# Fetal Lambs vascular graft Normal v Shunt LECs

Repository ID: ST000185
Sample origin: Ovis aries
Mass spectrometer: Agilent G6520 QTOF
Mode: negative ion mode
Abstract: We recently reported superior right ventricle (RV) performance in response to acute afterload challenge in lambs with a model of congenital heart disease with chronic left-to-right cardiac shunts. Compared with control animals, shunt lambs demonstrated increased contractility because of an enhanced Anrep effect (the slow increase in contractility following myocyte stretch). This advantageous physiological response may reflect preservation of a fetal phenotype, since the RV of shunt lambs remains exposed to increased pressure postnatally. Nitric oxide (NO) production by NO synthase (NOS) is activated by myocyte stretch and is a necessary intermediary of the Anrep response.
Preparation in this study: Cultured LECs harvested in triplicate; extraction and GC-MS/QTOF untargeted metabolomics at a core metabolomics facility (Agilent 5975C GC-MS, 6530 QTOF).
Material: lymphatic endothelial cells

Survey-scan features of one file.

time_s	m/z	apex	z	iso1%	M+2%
1274	194.878	2.1e3	-	-	-
1274	156.948	1.5e3	-	-	-
1274	258.915	1.4e3	-	-	-
1274	193.024	1.3e3	-	-	-
1276	276.943	1.3e3	-	-	-
1276	196.882	1.3e3	-	-	-
1277	235.009	2.9e3	-	-	-
1281	283.265	2.5e3	-	-	-
1283	258.916	1.4e3	-	-	-
1283	310.878	1.3e3	-	-	-
1284	216.923	1.4e3	-	-	-
1285	278.943	1.3e3	-	-	-
1288	252.903	1.9e3	-	-	-
1290	242.966	2.8e3	-	-	-
1290	412.824	1.4e3	-	-	-
1294	235.009	2.5e3	-	-	-
1295	196.880	1.3e3	-	-	-
1298	310.882	1.5e3	-	-	-
1299	414.810	1.3e3	-	-	-
1301	256.897	2.2e3	-	-	-
1303	410.846	1.4e3	-	-	-
1307	292.889	1.4e3	-	-	-
1311	194.880	2.1e3	-	-	-
1313	416.809	1.4e3	-	-	-
1314	196.878	1.7e3	-	-	-
1315	174.951	2.3e3	-	-	-
1316	176.929	1.5e3	-	-	-
1316	310.881	1.5e3	-	-	-
1318	436.855	1.4e3	-	-	-
1321	254.898	2.8e3	-	-	-
1321	242.966	2.6e3	-	-	-
1323	235.010	3.1e3	-	-	-
1324	414.816	1.5e3	-	-	-
1325	438.849	1.4e3	1	26	-
1327	194.880	2.0e3	-	-	-
1329	414.820	1.6e3	-	-	-
1332	410.851	1.3e3	-	-	-
1333	116.072	1.9e3	-	-	-
1333	244.966	1.8e3	-	-	-
1333	192.893	1.7e3	-	-	-
1333	258.916	1.6e3	-	-	-
1336	192.993	1.7e3	-	-	-
1337	194.883	2.0e3	-	-	-
1338	310.886	1.5e3	-	-	-
1338	276.945	1.4e3	-	-	-
1347	244.965	1.8e3	-	-	-
1347	258.916	1.6e3	-	-	-
1348	983.991	2.1e3	1	26	-
1348	412.824	1.4e3	-	-	-
1351	414.813	1.6e3	-	-	-
1352	196.879	1.5e3	-	-	-
1354	192.993	1.8e3	-	-	-
1356	408.858	1.3e3	-	-	-
1357	254.953	1.4e3	-	-	-
1357	412.830	1.3e3	-	-	-
1358	235.003	2.1e3	-	-	-
1360	192.891	2.0e3	-	-	-
1361	258.918	1.8e3	-	-	-
1365	908.051	1.5e3	-	-	-
1366	210.914	1.7e3	-	-	-
1366	168.836	1.4e3	-	-	-
1368	310.888	1.3e3	-	-	-
1371	410.847	1.4e3	-	-	-
1372	216.921	1.7e3	-	-	-
1372	414.822	1.4e3	-	-	-
1375	193.028	1.3e3	-	-	-
1376	172.830	1.5e3	-	-	-
1381	156.950	2.7e3	-	-	-
1381	176.981	1.4e3	-	-	-
1383	196.879	1.7e3	-	-	-
1384	192.892	2.0e3	-	-	-
1384	414.814	1.4e3	-	-	-
1387	258.916	2.0e3	-	-	-
1392	242.965	2.6e3	-	-	-
1392	258.920	2.1e3	-	-	-
1392	438.852	1.7e3	1	31	-
1394	276.945	1.6e3	-	-	-
1397	252.904	1.7e3	-	-	-
1400	192.888	2.1e3	-	-	-
1400	194.881	1.9e3	-	-	-
1403	256.898	1.9e3	-	-	-
1403	410.848	1.5e3	-	-	-
1404	436.855	1.6e3	-	-	-
1404	414.815	1.4e3	-	-	-
1405	196.877	1.4e3	-	-	-
1406	438.854	1.5e3	-	-	-
1407	216.921	1.6e3	-	-	-
1409	252.903	1.8e3	-	-	-
1410	258.918	2.1e3	-	-	-
1411	310.894	1.5e3	-	-	-
1411	254.953	1.5e3	-	-	-
1412	194.879	2.1e3	-	-	-
1416	352.854	1.4e3	-	-	-
1419	440.854	1.3e3	-	-	-
1421	412.830	1.5e3	-	-	-
1422	244.964	2.0e3	-	-	-
1423	233.043	1.4e3	-	-	-
1425	141.016	1.8e3	-	-	-
1427	143.107	1.4e3	-	-	-
1428	254.953	1.4e3	-	-	-
